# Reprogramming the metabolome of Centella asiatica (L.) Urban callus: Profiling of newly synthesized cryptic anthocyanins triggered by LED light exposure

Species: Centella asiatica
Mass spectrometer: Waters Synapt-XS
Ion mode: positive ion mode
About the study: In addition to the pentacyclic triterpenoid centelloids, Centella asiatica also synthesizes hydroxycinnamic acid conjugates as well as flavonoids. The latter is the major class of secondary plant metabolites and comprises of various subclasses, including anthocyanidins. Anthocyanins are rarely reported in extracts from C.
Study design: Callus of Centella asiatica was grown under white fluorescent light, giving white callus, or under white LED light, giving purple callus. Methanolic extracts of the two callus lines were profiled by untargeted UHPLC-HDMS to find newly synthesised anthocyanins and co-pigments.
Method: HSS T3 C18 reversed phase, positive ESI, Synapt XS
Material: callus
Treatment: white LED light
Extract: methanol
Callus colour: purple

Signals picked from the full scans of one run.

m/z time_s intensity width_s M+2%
457.207 561 2.2e2 2 -
551.145 561 3.0e2 3 -
517.174 561 2.1e2 3 -
170.111 561 2.1e2 3 -
426.245 562 2.4e2 3 -
415.193 562 5.3e2 3 -
517.184 562 2.1e2 2 -
393.214 562 3.3e2 4 -
457.212 563 2.6e2 3 -
412.257 563 2.4e2 3 -
245.158 563 5.6e2 2 -
231.072 563 5.6e2 3 -
511.253 563 3.1e2 2 -
211.164 563 2.7e2 3 -
377.210 563 2.5e2 4 -
441.136 563 2.2e2 2 -
280.136 563 2.0e2 1 -
695.331 563 5.2e2 2 -
400.195 563 3.8e2 3 -
418.210 563 2.0e2 2 -
528.283 563 7.0e2 2 12
695.345 563 4.8e2 2 -
417.213 564 6.6e2 3 -
493.237 564 5.6e2 2 -
436.186 564 2.6e2 2 -
395.227 564 5.1e2 5 -
696.337 564 2.4e2 2 -
357.129 564 4.2e2 3 -
433.206 564 3.2e2 3 -
280.122 564 2.9e2 6 -
459.221 564 2.1e2 4 -
455.300 565 2.7e2 3 -
398.143 565 2.1e2 2 -
506.218 565 2.0e2 2 -
351.200 566 5.4e2 3 -
351.196 566 6.3e2 2 -
505.216 566 5.4e2 3 -
325.138 566 3.5e2 3 -
373.182 566 2.5e2 2 -
475.221 566 3.0e2 2 -
247.189 567 4.5e2 41 -
453.278 567 2.2e2 4 -
525.331 567 2.1e2 2 -
174.144 567 2.1e2 5 -
464.242 567 2.0e2 1 -
520.379 567 4.9e2 2 -
475.231 567 2.8e2 2 -
503.353 567 2.0e2 1 -
354.318 567 2.9e2 5 -
417.202 567 2.5e2 3 -
289.182 567 3.1e2 3 -
452.261 567 2.2e2 3 -
289.178 567 3.7e2 1 -
475.240 567 2.5e2 2 -
200.007 567 2.4e2 6 -
401.181 567 2.1e2 2 -
455.297 568 2.1e2 3 -
503.258 568 4.7e2 2 -
165.107 568 3.3e2 2 -
505.282 568 2.0e2 4 -
194.134 568 2.0e2 4 -
181.104 570 5.4e2 3 -
569.375 570 2.2e2 2 -
413.183 570 2.7e2 3 -
417.176 570 2.6e2 3 -
517.272 570 2.0e2 3 -
195.119 570 2.5e2 2 -
736.202 571 4.1e2 2 -
393.206 571 2.0e2 3 -
736.230 571 4.1e2 4 -
438.243 571 3.8e2 3 -
736.214 571 5.1e2 3 -
419.230 571 2.1e2 2 -
454.262 572 4.6e2 2 -
423.130 572 3.4e2 3 -
171.157 572 3.0e2 2 -
415.197 572 5.0e2 3 -
407.134 572 2.9e2 2 -
280.121 572 2.9e2 9 -
454.240 572 6.3e2 2 -
454.276 572 2.9e2 1 -
229.100 573 5.0e2 4 -
454.232 573 5.9e2 2 -
695.321 573 3.8e2 3 -
416.199 573 2.1e2 2 -
320.172 573 4.0e2 3 -
430.212 573 3.0e2 3 -
291.113 573 2.7e2 2 -
460.220 573 2.6e2 2 -
538.186 573 2.5e2 2 -
353.190 573 2.4e2 3 -
327.208 573 2.1e2 3 -
533.244 573 2.0e2 2 -
273.085 573 2.0e2 2 -
443.123 574 4.6e2 2 -
567.249 574 4.6e2 2 -
398.235 574 2.4e2 1 -
516.251 574 2.0e2 2 -
301.156 574 5.8e2 2 -
389.219 574 5.6e2 2 -
